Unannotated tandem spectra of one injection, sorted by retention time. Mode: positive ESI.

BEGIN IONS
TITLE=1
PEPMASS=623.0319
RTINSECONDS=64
287.9481 5
289.9441 6
290.9280 5
331.9522 13
351.9582 10
353.9556 7
373.9644 5
393.9711 21
413.9766 15
415.9716 14
455.9874 22
457.9844 7
475.9940 25
477.9891 42
540.0060 100
541.0098 12
558.0170 36
623.0320 93
END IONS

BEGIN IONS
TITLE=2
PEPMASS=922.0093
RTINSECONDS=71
223.1265 5
239.0966 5
244.0505 4
253.1378 4
285.0458 5
299.1502 6
301.0610 7
302.0983 7
305.1345 11
355.0745 4
437.0518 5
476.0389 5
491.0883 4
529.5419 7
538.9182 5
632.9695 5
922.0068 100
END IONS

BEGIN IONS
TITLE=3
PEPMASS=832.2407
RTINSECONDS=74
149.0456 13
167.0563 54
211.1011 14
221.0859 15
225.0429 30
239.0954 41
281.0509 22
285.0070 15
299.0618 79
300.0666 14
344.9759 13
355.0689 100
356.0683 42
359.0279 30
360.0306 16
361.0247 16
415.0311 26
418.9995 21
END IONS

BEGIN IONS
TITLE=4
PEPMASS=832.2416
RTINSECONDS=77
167.0535 28
225.0410 22
226.0416 15
239.0944 81
240.0956 23
281.0536 16
299.0608 37
300.0679 16
355.0685 100
356.0746 13
357.0663 37
359.0258 32
373.0913 16
415.0403 20
418.9948 11
429.1012 18
503.1020 11
829.0308 12
END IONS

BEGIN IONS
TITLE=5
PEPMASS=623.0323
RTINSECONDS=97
269.9362 5
287.9465 5
289.9433 6
331.9542 13
351.9609 8
393.9713 21
395.9689 5
413.9769 17
415.9726 14
455.9871 20
457.9825 6
475.9937 25
477.9886 40
540.0065 100
541.0080 13
558.0164 32
559.0214 5
623.0323 98
END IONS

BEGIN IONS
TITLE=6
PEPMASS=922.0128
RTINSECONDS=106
223.1325 5
225.0789 8
256.9630 8
278.1282 6
279.1140 5
282.1418 8
303.1284 7
305.0686 6
316.9247 4
319.0683 8
531.0164 6
622.0251 6
633.4474 5
664.5680 6
678.0087 5
922.0057 100
END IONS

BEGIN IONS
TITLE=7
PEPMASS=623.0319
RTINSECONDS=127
289.9435 7
329.9575 5
331.9536 11
333.9483 5
351.9609 8
353.9541 5
393.9709 23
413.9785 15
415.9737 13
455.9867 21
457.9838 7
475.9941 23
477.9892 41
478.9897 5
540.0063 100
541.0103 11
558.0165 33
623.0312 87
END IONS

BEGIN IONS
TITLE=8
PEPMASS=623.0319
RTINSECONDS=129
269.9378 5
289.9444 6
331.9546 13
351.9606 6
353.9550 5
373.9650 5
393.9695 19
413.9771 14
415.9722 12
455.9878 19
457.9855 6
475.9937 23
477.9892 39
478.9858 5
540.0062 100
541.0107 12
558.0164 35
623.0323 94
END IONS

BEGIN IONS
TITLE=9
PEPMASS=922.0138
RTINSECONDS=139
192.0546 5
301.0795 19
302.0686 7
351.0510 5
355.0648 5
368.0449 5
378.1347 5
431.1761 7
496.2518 6
569.1802 5
705.1243 5
790.0008 7
844.2177 5
922.0104 100
END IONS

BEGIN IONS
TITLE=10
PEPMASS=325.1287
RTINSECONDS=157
108.0569 34
131.0845 34
147.0815 68
149.0931 39
150.0576 32
159.0470 41
177.0945 63
181.0516 34
185.0948 60
187.1152 33
202.0910 68
213.0922 45
237.0878 31
239.0906 48
241.0785 54
267.1182 34
323.1093 61
323.1460 100
END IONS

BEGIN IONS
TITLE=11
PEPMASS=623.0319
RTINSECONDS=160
289.9435 9
291.9380 5
331.9528 12
351.9601 9
353.9538 5
393.9706 25
395.9669 5
413.9773 19
415.9723 14
455.9884 19
457.9810 6
475.9944 24
477.9891 43
478.9900 5
540.0054 100
541.0070 14
558.0162 32
623.0319 89
END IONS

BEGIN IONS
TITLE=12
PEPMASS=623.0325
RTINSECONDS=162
287.9491 5
289.9444 8
331.9528 11
351.9592 9
353.9562 6
373.9650 6
393.9700 27
413.9781 15
415.9732 15
455.9870 20
457.9820 7
475.9929 23
477.9893 40
540.0062 99
541.0073 13
558.0181 34
559.0210 6
623.0321 100
END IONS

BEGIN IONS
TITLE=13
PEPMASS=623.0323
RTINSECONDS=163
287.9482 5
289.9438 7
329.9586 5
331.9546 13
351.9619 7
353.9561 5
393.9708 22
413.9778 15
415.9732 13
455.9875 17
457.9836 6
475.9940 24
477.9903 38
478.9881 5
540.0060 100
541.0086 10
558.0162 33
623.0319 88
END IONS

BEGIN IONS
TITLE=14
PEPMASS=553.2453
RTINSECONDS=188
113.0623 5
123.0833 4
125.0592 6
135.0784 4
187.1124 4
191.1053 4
217.0828 4
265.1045 5
297.1339 4
325.1642 4
367.1699 4
437.2326 4
495.2398 28
496.2538 11
537.2224 6
537.2518 5
551.2684 7
553.2468 100
END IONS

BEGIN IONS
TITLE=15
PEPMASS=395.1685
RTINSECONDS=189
95.0504 12
133.1018 15
145.0985 11
149.0960 14
163.0437 11
163.1117 15
173.0965 12
175.1149 14
189.1006 11
211.1545 15
237.0927 14
349.1638 15
351.1826 11
377.1560 23
379.1726 11
393.1468 21
393.1973 24
395.1670 100
END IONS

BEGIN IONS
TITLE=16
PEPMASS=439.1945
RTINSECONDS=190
137.0977 16
149.0971 10
163.0730 12
174.0949 13
182.0840 11
189.0865 12
225.1217 12
238.0774 11
253.1001 14
285.1461 13
349.1289 10
405.1868 15
421.1718 26
423.1974 14
437.1249 9
437.1805 26
437.2180 23
439.1960 100
END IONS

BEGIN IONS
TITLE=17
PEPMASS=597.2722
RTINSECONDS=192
119.0887 3
154.0506 4
171.1110 4
181.0858 4
184.0618 4
221.1624 5
234.1083 5
281.1333 6
293.1351 3
309.1346 5
393.2076 4
415.1289 4
539.2671 17
540.2740 7
581.3027 4
595.2676 5
595.3033 4
597.2735 100
END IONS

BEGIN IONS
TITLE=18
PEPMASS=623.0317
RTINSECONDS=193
269.9358 5
289.9446 6
290.9255 5
331.9531 13
351.9597 8
393.9696 22
395.9671 5
413.9767 16
415.9715 12
455.9881 24
457.9843 6
475.9936 25
477.9887 35
478.9844 4
540.0055 100
541.0068 11
558.0170 34
623.0314 92
END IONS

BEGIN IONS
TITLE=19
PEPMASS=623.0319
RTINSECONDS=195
287.9485 4
289.9430 6
329.9579 4
331.9545 12
351.9603 9
393.9705 22
395.9666 5
413.9766 15
415.9740 11
455.9880 21
457.9855 7
475.9940 24
477.9894 39
540.0063 100
541.0103 12
558.0165 34
559.0178 4
623.0309 91
END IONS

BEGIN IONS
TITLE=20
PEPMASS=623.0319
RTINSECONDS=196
125.9915 5
287.9468 5
289.9414 7
331.9543 12
351.9588 8
373.9634 5
393.9691 21
413.9761 16
415.9719 13
455.9862 23
457.9820 8
475.9917 25
477.9896 39
478.9885 5
540.0056 100
541.0065 11
558.0161 29
623.0319 87
END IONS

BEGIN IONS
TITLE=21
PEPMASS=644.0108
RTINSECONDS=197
185.1279 6
235.1337 6
262.1320 5
277.1012 8
283.1119 5
287.1269 6
319.1161 5
321.1713 7
349.1552 5
351.1370 5
351.1650 5
353.1678 6
562.0070 5
583.2888 13
584.2952 7
585.3163 7
641.3002 100
642.3071 27
END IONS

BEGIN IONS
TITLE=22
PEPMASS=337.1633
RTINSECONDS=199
121.0668 30
121.1256 24
145.0993 23
149.0634 21
159.1176 21
161.0614 22
183.1189 27
187.0742 26
203.1130 25
209.1284 23
215.1458 23
227.1418 23
249.1494 26
272.1704 31
292.1147 22
335.0991 25
335.1377 24
337.1608 100
END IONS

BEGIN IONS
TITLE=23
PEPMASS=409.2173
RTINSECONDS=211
121.1038 12
151.0779 10
165.0895 11
167.1069 11
183.0997 11
195.1108 13
195.1372 13
197.1323 13
203.1101 11
259.1722 10
345.1747 13
389.1937 16
391.1702 18
391.2130 15
393.1892 16
407.1671 25
407.2025 100
409.2145 55
END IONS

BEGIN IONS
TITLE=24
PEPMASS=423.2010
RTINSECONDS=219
109.0641 19
135.0801 23
153.0894 23
159.1142 17
161.0942 18
171.1182 20
187.1476 15
207.1145 15
215.1418 16
221.1254 16
229.1248 15
231.1359 15
233.1590 17
343.1837 15
363.2173 15
421.1837 41
421.2148 25
423.1952 100
END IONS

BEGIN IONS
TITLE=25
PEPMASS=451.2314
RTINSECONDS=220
99.0454 14
131.0872 14
137.0984 14
145.1024 15
163.1132 13
179.1100 14
181.1253 12
185.0946 12
187.1097 15
197.1362 12
205.1209 20
209.1144 12
233.1200 16
329.1226 14
433.2452 15
435.1918 16
449.2113 53
451.2278 100
END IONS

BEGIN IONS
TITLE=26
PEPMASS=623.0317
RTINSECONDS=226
287.9484 5
289.9438 6
329.9583 5
331.9532 12
351.9617 9
353.9542 5
373.9641 5
393.9714 21
413.9778 15
415.9725 12
455.9880 20
457.9852 5
475.9934 20
477.9895 37
540.0060 98
541.0082 12
558.0167 34
623.0320 100
END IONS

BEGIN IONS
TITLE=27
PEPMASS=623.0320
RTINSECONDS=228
289.9441 8
290.9280 4
291.9388 5
331.9536 12
351.9613 8
353.9551 5
393.9724 23
395.9677 5
413.9765 14
415.9726 15
455.9869 18
457.9861 6
475.9940 21
477.9896 40
540.0056 100
541.0104 13
558.0161 34
623.0321 93
END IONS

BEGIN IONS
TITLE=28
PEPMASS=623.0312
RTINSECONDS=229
269.9389 5
289.9424 8
329.9579 5
331.9541 14
351.9593 7
373.9642 5
393.9699 28
413.9771 16
415.9719 15
455.9862 21
457.9829 6
475.9929 27
477.9893 39
478.9895 5
540.0058 100
541.0090 11
558.0162 37
623.0317 84
END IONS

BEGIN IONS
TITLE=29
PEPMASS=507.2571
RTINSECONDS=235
109.1000 16
137.0977 14
161.0958 19
165.0945 13
173.1337 14
185.0964 14
189.1290 12
203.1063 16
225.1289 13
233.1520 14
425.2654 12
443.2771 24
471.2549 15
487.2317 12
489.2671 13
491.2637 12
505.2411 27
507.2534 100
END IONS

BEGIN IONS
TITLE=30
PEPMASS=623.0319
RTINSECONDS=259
204.9752 5
287.9486 5
289.9439 9
290.9276 6
331.9548 13
351.9590 8
373.9649 5
393.9710 20
413.9780 15
415.9723 13
455.9876 21
457.9814 6
475.9931 21
477.9908 39
540.0062 100
541.0103 12
558.0176 36
623.0322 90
END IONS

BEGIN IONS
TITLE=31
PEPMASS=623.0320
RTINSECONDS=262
269.9370 5
287.9481 5
289.9430 6
290.9287 5
331.9532 14
351.9605 9
393.9687 26
395.9674 5
413.9757 16
415.9721 14
455.9862 18
457.9851 7
475.9932 24
477.9879 37
540.0046 100
541.0075 13
558.0158 31
623.0306 89
END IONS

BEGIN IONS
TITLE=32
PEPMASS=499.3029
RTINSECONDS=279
107.0834 59
123.0788 54
133.1033 78
149.0957 56
161.0951 49
175.1478 49
177.0947 68
199.1126 51
201.1276 44
203.1092 42
203.1467 59
213.1293 66
229.1211 63
236.1471 70
481.2976 48
484.3615 45
497.2482 53
499.2997 100
END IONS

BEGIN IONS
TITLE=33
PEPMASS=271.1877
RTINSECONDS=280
95.0485 7
109.1071 9
117.0708 7
145.0970 7
161.0917 11
162.1294 7
167.1081 7
181.1020 7
185.1469 6
188.0348 6
189.1208 8
212.0435 9
223.0640 7
224.0861 9
231.0496 6
245.0546 7
251.0680 6
271.1889 100
END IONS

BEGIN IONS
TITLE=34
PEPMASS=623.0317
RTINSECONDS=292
269.9364 5
289.9417 7
290.9283 5
331.9532 12
351.9605 12
373.9659 5
393.9708 24
395.9667 5
413.9752 16
415.9728 16
455.9878 20
457.9848 6
475.9924 24
477.9887 43
540.0054 100
541.0070 10
558.0162 30
623.0311 89
END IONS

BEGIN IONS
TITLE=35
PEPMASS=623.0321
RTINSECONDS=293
289.9438 8
290.9278 5
331.9545 13
333.9503 5
351.9619 9
353.9559 5
393.9708 20
413.9760 13
415.9722 16
455.9865 22
457.9828 7
475.9939 23
477.9891 36
478.9829 5
540.0062 100
541.0102 12
558.0159 35
623.0320 93
END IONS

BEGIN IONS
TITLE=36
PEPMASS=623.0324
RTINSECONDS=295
287.9472 4
289.9433 7
329.9585 5
331.9545 10
349.9615 4
351.9600 8
393.9707 23
413.9775 12
415.9719 15
455.9864 18
457.9852 6
475.9934 22
477.9891 36
478.9828 4
540.0058 100
541.0078 13
558.0159 32
623.0324 100
END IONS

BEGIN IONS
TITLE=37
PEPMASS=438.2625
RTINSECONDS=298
107.0838 14
121.1011 16
127.0742 12
135.0778 18
135.1148 12
137.0628 11
147.1175 14
149.1344 17
173.1332 17
182.1101 16
189.1668 12
201.1315 12
211.1118 13
215.1078 14
225.1247 14
283.0905 13
436.3195 14
438.2636 100
END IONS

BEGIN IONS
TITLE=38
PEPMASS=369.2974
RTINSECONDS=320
117.0543 5
145.1008 7
148.1181 5
149.0646 5
157.1019 7
161.0964 16
171.0808 5
173.1309 5
189.1275 8
201.0090 6
203.0554 5
213.0754 6
216.1083 5
267.9790 8
302.8563 6
337.2617 7
367.2261 5
369.2957 100
END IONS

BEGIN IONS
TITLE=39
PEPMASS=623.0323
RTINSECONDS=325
269.9372 5
289.9439 6
290.9279 5
331.9533 11
351.9594 8
393.9700 21
413.9792 12
415.9717 15
455.9864 19
457.9841 5
475.9930 21
477.9882 36
478.9875 5
540.0052 100
541.0062 13
558.0161 30
559.0193 5
623.0306 80
END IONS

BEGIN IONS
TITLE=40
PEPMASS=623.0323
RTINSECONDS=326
287.9453 5
289.9431 8
291.9386 5
331.9539 12
351.9591 9
353.9564 5
373.9647 6
393.9700 22
413.9761 14
415.9722 16
455.9883 21
457.9858 7
475.9940 27
477.9890 48
540.0061 100
541.0080 13
558.0173 37
623.0325 99
END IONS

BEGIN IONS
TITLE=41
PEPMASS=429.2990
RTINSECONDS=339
109.1036 7
119.0857 7
145.0992 7
173.0963 70
174.1002 15
175.1110 12
187.1136 6
189.0915 9
191.1068 100
192.1103 10
201.1250 6
211.1097 7
213.1261 7
225.1260 7
227.1444 9
239.1446 7
267.1726 9
379.2668 23
END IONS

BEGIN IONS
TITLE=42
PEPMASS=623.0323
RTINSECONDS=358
289.9449 8
331.9540 13
333.9492 6
351.9612 9
353.9557 5
391.9743 5
393.9701 26
411.9801 5
413.9764 15
415.9724 16
455.9872 21
457.9832 8
475.9937 27
477.9891 36
540.0060 100
541.0093 13
558.0159 35
623.0314 100
END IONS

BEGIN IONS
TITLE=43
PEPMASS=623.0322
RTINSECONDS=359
287.9474 5
289.9441 7
291.9378 5
331.9524 10
351.9604 9
353.9540 6
393.9704 23
413.9777 14
415.9712 15
455.9868 18
457.9827 6
475.9938 23
477.9879 38
540.0056 98
541.0092 13
558.0153 34
559.0158 5
623.0312 100
END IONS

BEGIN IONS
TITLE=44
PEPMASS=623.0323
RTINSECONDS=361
289.9436 6
291.9372 4
329.9572 5
331.9540 11
351.9583 10
353.9550 5
373.9641 5
393.9692 26
413.9761 15
415.9720 14
455.9860 20
457.9837 7
475.9929 21
477.9877 41
540.0061 98
541.0081 11
558.0165 36
623.0313 100
END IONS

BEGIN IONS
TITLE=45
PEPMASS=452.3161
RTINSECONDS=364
95.0852 2
107.0839 3
109.1037 3
133.1030 3
145.1025 2
147.0836 3
147.1157 2
163.1505 4
183.1194 2
188.1075 100
189.1118 11
201.1640 3
202.1248 15
203.1249 4
232.0977 16
233.1015 5
257.1664 2
452.3187 2
END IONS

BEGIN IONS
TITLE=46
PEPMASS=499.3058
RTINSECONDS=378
95.0850 5
107.0842 5
119.0869 6
131.0838 6
147.1177 5
153.0911 5
161.1336 7
163.0775 5
175.1082 6
189.1621 8
219.0675 5
236.1494 100
237.1526 22
299.1661 6
327.2932 8
467.3296 5
480.3539 5
497.3220 12
END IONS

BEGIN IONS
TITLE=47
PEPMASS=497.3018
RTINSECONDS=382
103.0367 3
104.1065 3
109.0984 3
121.1022 3
133.1012 2
135.1175 6
140.1162 2
187.1403 3
188.1570 2
191.1794 3
322.3084 4
353.3054 100
354.3075 34
355.3111 5
437.3351 3
495.2728 2
495.3378 10
497.3012 15
END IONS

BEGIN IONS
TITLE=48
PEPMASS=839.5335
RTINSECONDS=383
103.0435 1
105.0671 1
133.0848 2
137.0600 1
177.1287 1
183.1008 1
184.0741 1
187.1424 1
227.1709 1
230.1178 1
232.1245 1
245.0993 1
329.1717 1
350.3395 1
781.5263 1
837.1924 1
837.5333 2
839.5340 100
END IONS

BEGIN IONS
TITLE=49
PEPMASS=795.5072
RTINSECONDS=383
123.1201 1
145.1029 1
147.0756 1
184.0713 1
294.1298 1
311.2177 1
329.2210 1
349.1989 1
538.5142 1
627.3296 1
737.5042 1
738.5009 1
791.5618 1
795.5059 100
END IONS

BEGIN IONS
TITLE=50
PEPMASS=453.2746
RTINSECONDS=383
103.0370 26
121.0998 25
123.1152 16
133.0856 24
135.1184 17
147.1168 36
163.1471 16
173.1331 18
177.1659 19
187.1476 17
203.1754 30
229.1910 18
275.2101 16
301.2189 25
389.3101 17
435.3256 17
451.3183 28
453.2764 100
END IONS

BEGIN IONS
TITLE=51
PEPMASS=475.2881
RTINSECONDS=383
103.0399 38
109.1001 42
123.1175 39
159.1167 29
161.1344 47
163.1546 31
177.1130 30
181.1191 29
189.1260 45
189.1644 61
203.1774 40
227.1789 34
235.1165 32
235.1675 43
239.1460 30
437.3351 31
473.3462 62
475.2854 100
END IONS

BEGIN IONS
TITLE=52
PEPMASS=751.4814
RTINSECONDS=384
133.0850 1
583.2942 1
693.4824 1
694.4615 1
751.4800 100
END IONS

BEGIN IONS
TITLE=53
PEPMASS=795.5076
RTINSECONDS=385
133.0857 1
184.0725 1
282.2772 1
300.2883 1
311.2184 1
355.2448 1
538.5181 2
539.5203 1
627.3107 1
737.5056 1
791.5549 1
793.4572 1
795.5085 100
END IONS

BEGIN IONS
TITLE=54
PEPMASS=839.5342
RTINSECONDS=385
95.0508 1
103.0400 3
133.0845 2
175.1112 1
183.1015 2
184.0734 2
189.1644 1
197.1424 1
235.0897 1
249.1673 1
353.1674 2
355.2434 4
356.2534 1
399.2204 1
455.3154 2
781.5281 2
819.5516 3
839.5331 100
END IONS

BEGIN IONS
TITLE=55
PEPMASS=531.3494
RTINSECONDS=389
133.0990 3
135.1204 2
166.0908 2
189.1676 5
191.1442 2
217.1969 3
305.1560 7
363.1634 64
364.1656 8
375.2230 2
473.3416 7
474.3482 3
489.3034 2
491.3080 4
493.2891 3
493.3268 3
512.3373 2
531.3498 100
END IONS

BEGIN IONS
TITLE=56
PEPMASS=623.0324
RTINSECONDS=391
269.9365 6
289.9428 7
331.9545 12
333.9507 5
351.9615 8
353.9542 5
373.9628 5
393.9700 21
413.9795 13
415.9733 15
455.9872 23
457.9832 5
475.9943 24
477.9884 45
540.0062 100
541.0074 12
558.0168 37
623.0305 95
END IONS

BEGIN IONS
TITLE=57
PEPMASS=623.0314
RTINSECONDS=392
269.9376 5
287.9489 5
289.9448 6
290.9264 4
331.9554 15
351.9595 9
353.9554 4
393.9709 23
413.9773 14
415.9706 14
455.9864 21
457.9824 5
475.9924 22
477.9885 38
540.0055 100
541.0089 11
558.0168 33
623.0324 80
END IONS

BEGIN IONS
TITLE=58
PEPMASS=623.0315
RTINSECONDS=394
289.9441 8
291.9401 5
329.9556 5
331.9527 15
333.9511 5
349.9660 5
351.9611 13
393.9713 28
413.9760 18
415.9711 18
455.9880 23
475.9944 26
477.9884 48
540.0051 98
541.0098 13
558.0158 39
559.0240 5
623.0317 100
END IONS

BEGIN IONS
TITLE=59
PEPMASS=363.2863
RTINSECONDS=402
104.0567 5
109.0668 7
119.0856 5
142.0796 5
149.1018 6
149.1351 7
155.0841 6
170.1061 6
173.0983 5
181.0988 6
186.1387 6
199.1559 7
210.0389 6
219.1177 5
295.2476 5
361.2729 5
361.3012 13
363.2910 100
END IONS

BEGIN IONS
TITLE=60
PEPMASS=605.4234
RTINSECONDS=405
123.1197 2
135.1138 2
151.0848 2
154.1188 2
213.0130 1
227.1424 2
243.1417 2
261.2246 2
271.1696 2
297.1811 1
319.1085 2
506.4067 1
508.5054 3
510.4867 2
546.2585 3
549.2553 2
603.3755 3
605.4204 100
END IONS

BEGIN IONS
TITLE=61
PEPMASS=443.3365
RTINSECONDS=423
105.0714 15
119.0839 16
121.0990 30
123.1169 21
133.1033 27
143.0873 21
145.1018 32
163.1136 17
173.1297 24
175.1138 22
187.1467 23
189.1277 15
191.1416 16
201.1600 17
205.0872 15
205.1585 18
425.3526 16
443.3360 100
END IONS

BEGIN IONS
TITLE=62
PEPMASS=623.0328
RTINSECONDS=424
269.9361 6
287.9489 4
289.9453 6
290.9252 4
331.9528 12
333.9500 5
351.9601 9
393.9707 25
413.9752 19
415.9716 16
455.9887 21
457.9791 7
475.9937 25
477.9895 43
540.0063 100
541.0079 11
558.0156 31
623.0316 76
END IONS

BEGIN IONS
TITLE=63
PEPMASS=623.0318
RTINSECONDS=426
269.9370 4
289.9402 7
291.9360 5
331.9535 9
351.9613 6
391.9696 4
393.9704 22
413.9772 12
415.9731 15
455.9888 17
457.9802 6
475.9931 20
477.9882 40
478.9862 5
540.0061 90
541.0062 14
558.0148 32
623.0313 100
END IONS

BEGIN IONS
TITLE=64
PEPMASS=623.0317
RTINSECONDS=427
289.9449 8
329.9577 5
331.9534 13
351.9604 8
353.9552 6
393.9711 30
413.9787 15
415.9732 12
455.9871 23
457.9824 7
475.9949 27
477.9880 44
478.9894 6
540.0061 100
541.0112 11
558.0150 37
559.0232 5
623.0315 98
END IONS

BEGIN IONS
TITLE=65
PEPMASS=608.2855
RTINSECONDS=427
427.3520 3
445.3640 3
447.2231 3
474.1974 5
475.2097 7
487.2094 4
508.5084 4
519.2407 8
520.2408 4
530.2591 3
531.2458 4
547.2334 100
548.2355 29
549.2451 7
550.2481 4
579.2632 10
580.2631 5
590.2678 3
END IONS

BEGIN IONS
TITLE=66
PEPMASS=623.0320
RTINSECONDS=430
287.9467 6
289.9421 5
290.9246 5
331.9552 11
351.9613 9
373.9641 5
393.9711 22
413.9761 16
415.9727 16
455.9878 21
457.9842 7
475.9940 20
477.9891 37
540.0061 100
541.0076 12
558.0168 29
593.2377 8
623.0323 94
END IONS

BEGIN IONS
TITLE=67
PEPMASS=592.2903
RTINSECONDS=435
120.0790 4
121.0997 5
184.0746 9
197.1335 6
459.3671 4
460.2274 7
461.2314 5
473.2379 10
476.2509 6
487.2512 4
503.2294 5
504.2698 5
515.2490 6
532.2687 100
533.2744 45
534.2637 6
560.2682 9
592.2927 34
END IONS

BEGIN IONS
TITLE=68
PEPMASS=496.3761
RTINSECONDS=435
98.9838 100
131.0847 40
135.1207 40
142.0264 68
155.0090 44
168.0654 49
173.0198 62
175.1109 43
177.0923 45
177.1591 61
181.1176 47
189.1628 84
191.1138 46
251.1831 40
259.2020 40
478.3329 46
493.3315 43
494.3167 71
END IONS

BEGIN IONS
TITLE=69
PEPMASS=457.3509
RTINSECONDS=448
109.1034 58
119.0863 45
121.1019 67
123.1215 49
133.1024 44
135.1159 94
147.1159 56
149.0946 51
161.1331 51
165.1268 47
189.1623 71
191.1794 76
193.1220 81
205.1966 80
233.1901 43
411.3221 85
439.3197 100
439.3550 84
END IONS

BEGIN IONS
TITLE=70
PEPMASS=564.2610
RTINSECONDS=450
149.0959 5
181.1218 7
189.0870 4
247.1704 5
248.0909 4
249.1456 4
476.2043 4
486.2511 4
490.2209 5
491.2299 7
492.2676 4
503.2427 100
504.2465 52
505.2439 6
520.2693 6
536.2653 10
562.4227 4
564.2569 39
END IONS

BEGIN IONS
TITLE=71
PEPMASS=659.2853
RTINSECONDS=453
137.0979 8
186.1067 5
203.1783 6
205.0960 5
208.2069 7
209.2096 7
225.1498 5
280.2684 5
284.0796 5
419.2453 5
453.3364 5
475.3317 5
502.4926 11
520.5085 5
581.2643 5
610.2733 7
657.4332 6
659.2883 100
END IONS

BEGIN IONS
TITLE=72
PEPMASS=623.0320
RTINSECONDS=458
287.9492 7
289.9430 7
331.9544 14
351.9613 9
393.9717 20
413.9764 15
415.9711 16
455.9860 23
457.9816 7
475.9944 21
477.9890 38
540.0057 100
541.0096 13
558.0141 32
561.2467 20
562.2507 8
621.2690 41
623.0314 90
END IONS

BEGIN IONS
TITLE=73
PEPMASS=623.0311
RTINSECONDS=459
287.9468 7
289.9430 8
331.9550 12
351.9623 6
353.9572 5
393.9706 21
413.9778 14
415.9726 16
455.9862 23
457.9826 8
475.9924 26
477.9903 40
540.0062 100
541.0065 11
558.0179 44
561.2524 7
621.2677 13
623.0327 92
END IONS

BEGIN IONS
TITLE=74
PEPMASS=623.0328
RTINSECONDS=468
291.9391 6
329.9585 5
331.9538 12
351.9606 10
353.9563 6
373.9661 6
393.9714 23
413.9807 16
415.9719 15
455.9876 21
457.9870 7
475.9946 21
477.9890 42
503.2411 13
540.0057 100
541.0070 13
558.0162 37
623.0327 88
END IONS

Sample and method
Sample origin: Atta texana
MS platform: maXis
Run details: method: C18 reversed phase LC, maXis Q-TOF, ESI positive; material: ant trash material; extract: dichloromethane-methanol (2:1); setting: trash location TM
Study: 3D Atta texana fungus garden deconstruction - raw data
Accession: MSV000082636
